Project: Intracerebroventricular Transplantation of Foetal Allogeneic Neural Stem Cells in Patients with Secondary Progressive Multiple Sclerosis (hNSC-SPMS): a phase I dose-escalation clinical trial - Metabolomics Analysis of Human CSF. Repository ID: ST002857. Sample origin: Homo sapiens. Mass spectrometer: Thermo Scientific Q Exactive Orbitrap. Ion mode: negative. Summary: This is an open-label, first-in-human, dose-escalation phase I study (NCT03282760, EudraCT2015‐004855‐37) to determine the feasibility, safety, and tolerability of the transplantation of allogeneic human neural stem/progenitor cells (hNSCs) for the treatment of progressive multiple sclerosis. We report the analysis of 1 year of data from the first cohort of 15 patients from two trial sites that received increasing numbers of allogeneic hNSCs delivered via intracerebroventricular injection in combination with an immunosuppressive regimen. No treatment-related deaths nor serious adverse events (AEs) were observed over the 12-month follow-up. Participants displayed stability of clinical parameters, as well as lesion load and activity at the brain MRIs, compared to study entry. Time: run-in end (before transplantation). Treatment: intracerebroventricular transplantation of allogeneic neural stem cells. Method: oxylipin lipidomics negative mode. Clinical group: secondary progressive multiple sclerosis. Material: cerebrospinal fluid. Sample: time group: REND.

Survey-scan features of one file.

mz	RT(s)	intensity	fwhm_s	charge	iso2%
630.1166	234	3.8e4	2	-	-
530.1017	234	3.7e4	3	-	-
501.2243	234	3.6e4	2	-	-
671.3193	234	3.5e4	1	-	-
273.1470	234	3.5e4	1	-	-
515.2402	234	3.5e4	2	-	-
487.2092	234	3.4e4	2	-	-
447.1801	234	3.1e4	2	-	-
531.2379	234	3.1e4	2	-	-
238.6728	234	2.7e4	3	-	-
129.9745	234	2.1e4	7	-	-
205.1589	234	6.9e4	2	-	-
102.9554	234	4.7e4	9	-	-
503.1124	234	2.8e4	2	-	-
127.0377	234	2.5e4	8	-	-
292.9868	234	1.9e4	8	-	-
427.0326	235	2.7e5	2	1	48
303.0022	235	2.2e5	2	1	-
368.9926	235	1.4e5	2	1	-
437.0605	235	1.2e5	2	-	-
228.9657	235	1.1e5	2	-	-
481.0859	235	7.1e4	2	-	-
271.0131	235	4.1e4	1	-	-
343.0522	235	3.9e4	2	-	-
482.0872	235	3.9e4	1	-	-
449.0611	235	3.8e4	5	-	-
347.0115	235	3.8e4	1	-	-
193.0975	235	2.2e4	9	-	-
353.1211	235	1.9e4	3	-	-
365.0344	235	2.1e5	2	1	15
150.9877	235	1.1e5	2	-	-
151.0052	235	6.6e4	3	-	-
439.0519	235	6.2e4	1	-	-
225.1492	235	3.9e4	6	-	-
104.9525	235	1.9e4	15	-	-
375.0600	235	5.4e4	2	-	-
249.1493	235	4.1e4	2	-	-
235.0071	235	2.6e4	2	-	-
505.0505	235	1.9e4	1	-	-
460.2053	235	1.9e4	2	-	-
431.0328	236	1.9e5	3	1	21
447.0641	236	1.4e5	6	1	-
479.1088	236	4.8e4	2	-	-
283.1550	236	3.2e4	2	-	-
229.1441	236	6.8e4	3	-	-
527.0204	237	1.7e5	2	1	34
282.9948	237	9.2e4	3	-	-
302.0223	237	6.3e4	2	-	-
436.9697	237	5.0e4	2	-	-
335.0032	237	4.7e4	2	-	-
562.9976	237	2.9e4	2	-	-
336.9999	237	2.7e4	2	-	-
311.1863	237	2.3e4	2	-	-
271.1916	237	1.3e5	2	1	-
266.1035	237	9.0e4	2	1	-
242.0607	237	2.0e4	6	-	-
391.2703	237	6.0e4	6	-	-
358.9934	238	2.2e4	5	-	-
149.9358	238	1.9e4	6	-	-
241.2169	238	1.8e4	7	-	-
269.2123	238	1.6e5	7	1	-
357.0140	238	1.3e5	2	-	-
291.0160	238	7.8e4	2	-	-
307.1907	238	7.4e4	3	1	-
233.0280	238	7.3e4	2	-	-
320.1901	238	5.3e4	2	-	-
421.0301	238	5.2e4	3	1	-
411.0010	238	1.9e4	2	-	-
433.2809	238	1.9e4	3	-	-
285.2072	239	2.7e5	2	1	-
263.1285	239	2.4e4	5	-	-
317.1067	239	2.2e4	3	-	-
147.0553	239	2.0e4	28	-	-
249.9780	240	3.6e4	9	-	-
284.9743	240	2.7e4	2	-	-
389.2546	240	2.2e4	4	-	-
257.2123	241	4.1e4	10	-	-
345.0682	241	9.0e4	2	-	-
447.3116	241	6.8e4	3	-	-
458.0009	241	5.8e4	4	-	-
226.0066	241	5.7e4	3	-	-
501.0515	241	3.9e4	2	-	-
325.2382	241	2.2e4	4	-	-
241.1191	241	2.0e4	28	-	-
687.3180	242	1.1e5	4	1	-
239.0230	242	9.0e4	2	-	-
341.1787	242	4.3e4	2	-	-
403.1103	242	4.0e4	3	-	-
353.0491	242	3.6e4	2	-	-
225.1106	242	3.4e4	2	-	-
579.9990	242	3.0e4	3	-	-
212.1288	242	2.7e4	3	-	-
236.9118	242	2.3e4	4	-	-
452.9703	242	2.3e4	2	-	-
227.0287	242	2.2e4	3	-	-
179.0737	242	2.2e4	2	-	-
683.1726	242	1.9e4	5	-	-
301.0404	242	3.0e5	2	1	-
316.0574	242	2.1e5	3	-	-
381.0536	242	1.6e5	3	1	31
317.0546	242	1.6e5	3	1	-
133.0678	242	1.6e5	2	-	-
159.0084	242	9.7e4	3	-	-
282.9945	242	8.3e4	2	-	-
281.0142	242	8.0e4	1	-	-
458.9683	242	4.0e4	3	-	-
287.2225	242	3.9e4	3	-	-
341.0738	242	3.4e4	2	-	-
153.0577	242	3.3e4	2	-	-
493.0693	242	3.2e4	3	-	-
482.9909	242	2.8e4	3	-	-
269.1509	242	2.8e4	21	-	-
148.9177	242	2.5e4	4	-	-
160.9976	242	2.2e4	16	-	-
194.0485	242	2.1e4	5	-	-
157.1224	242	2.0e4	5	-	-
179.0817	242	1.9e4	28	-	-
195.1133	242	1.9e4	7	-	-
429.0477	242	1.9e4	2	-	-
680.0759	242	1.2e5	2	1	33
416.0017	242	1.1e5	3	1	19
240.0636	242	1.0e5	3	-	-
138.0259	242	8.8e4	3	-	-
435.2958	242	8.2e4	2	-	-
296.5085	242	6.4e4	3	-	-
264.9833	242	4.4e4	2	-	-
151.0785	242	3.8e4	2	-	-
215.0533	242	3.2e4	12	-	-
455.9691	242	3.1e4	2	-	-
407.2656	242	2.4e4	4	-	-
459.0020	242	2.4e4	3	-	-
457.9688	242	2.2e4	3	-	-
165.0579	242	2.2e4	7	-	-
573.1091	242	1.9e4	27	-	-
312.4975	243	2.4e5	2	1	-
558.0170	243	1.5e5	3	1	20
103.0386	243	1.5e5	33	-	-
451.0224	243	9.1e4	2	1	-
413.0030	243	8.7e4	3	1	36
313.4956	243	7.4e4	1	-	-
277.1441	243	5.1e4	3	-	-
343.0529	243	3.7e4	3	-	-
456.9677	243	3.1e4	2	-	-
500.0902	243	2.3e4	19	-	-
197.1175	243	2.1e4	3	-	-
447.9723	243	2.0e4	4	-	-
313.6575	243	2.5e5	3	1	16
297.5819	243	1.5e5	3	1	-
312.5061	243	1.3e5	4	-	-
296.5180	243	6.6e4	4	-	-
223.3751	243	5.7e4	4	-	-
239.4450	243	2.8e4	3	-	-
431.1233	243	2.4e4	24	-	-
127.0371	243	2.1e4	26	-	-
373.2599	243	2.8e4	1	-	-
647.3438	243	2.7e4	1	-	-
183.1019	243	1.9e4	4	-	-
427.0320	243	1.8e4	3	-	-
259.1186	244	2.7e4	3	-	-
485.0201	244	2.5e4	2	-	-
495.0488	244	1.5e5	2	1	26
449.0431	244	1.1e5	2	-	-
353.1519	244	3.0e4	1	-	-
459.2520	245	3.6e4	2	-	-
222.6793	245	4.6e4	4	-	-
369.2281	245	2.3e4	2	-	-
449.1501	245	2.0e4	2	-	-
277.1809	246	8.8e4	2	-	-
371.2442	246	5.3e4	2	-	-
569.1713	246	1.1e5	2	1	-
215.1648	246	8.8e4	4	1	-
315.1811	246	4.2e4	3	-	-
239.1650	246	2.1e4	4	-	-
300.0256	247	2.6e5	4	-	-
301.0232	247	1.9e5	4	-	-
425.0536	247	8.0e4	4	1	46
315.0217	247	6.2e4	3	-	-
302.0227	247	2.2e4	5	-	-
256.2361	247	1.9e4	21	-	-
285.2073	247	1.3e5	3	1	-
419.0509	247	9.4e4	2	1	20
747.3757	247	8.6e4	3	1	17
247.1701	247	5.1e4	2	-	-
432.0327	247	4.3e4	6	-	-
367.0140	247	3.2e4	4	-	-
307.1894	247	2.6e4	3	-	-
309.2071	247	1.9e4	3	-	-
391.2855	248	5.5e4	2	-	-
525.0412	248	5.0e4	2	1	29
434.9911	248	2.0e4	2	-	-
229.1805	248	3.6e4	3	-	-
431.3176	248	3.2e4	3	1	-
393.1510	249	6.7e4	2	-	-
108.0441	249	2.8e4	23	-	-
387.1338	249	2.3e4	2	-	-
127.0388	249	2.1e4	20	-	-
475.3066	249	1.5e5	2	1	-
497.2888	249	9.5e4	2	1	-
300.2181	249	3.3e4	4	-	-
315.1346	249	3.1e4	2	-	-
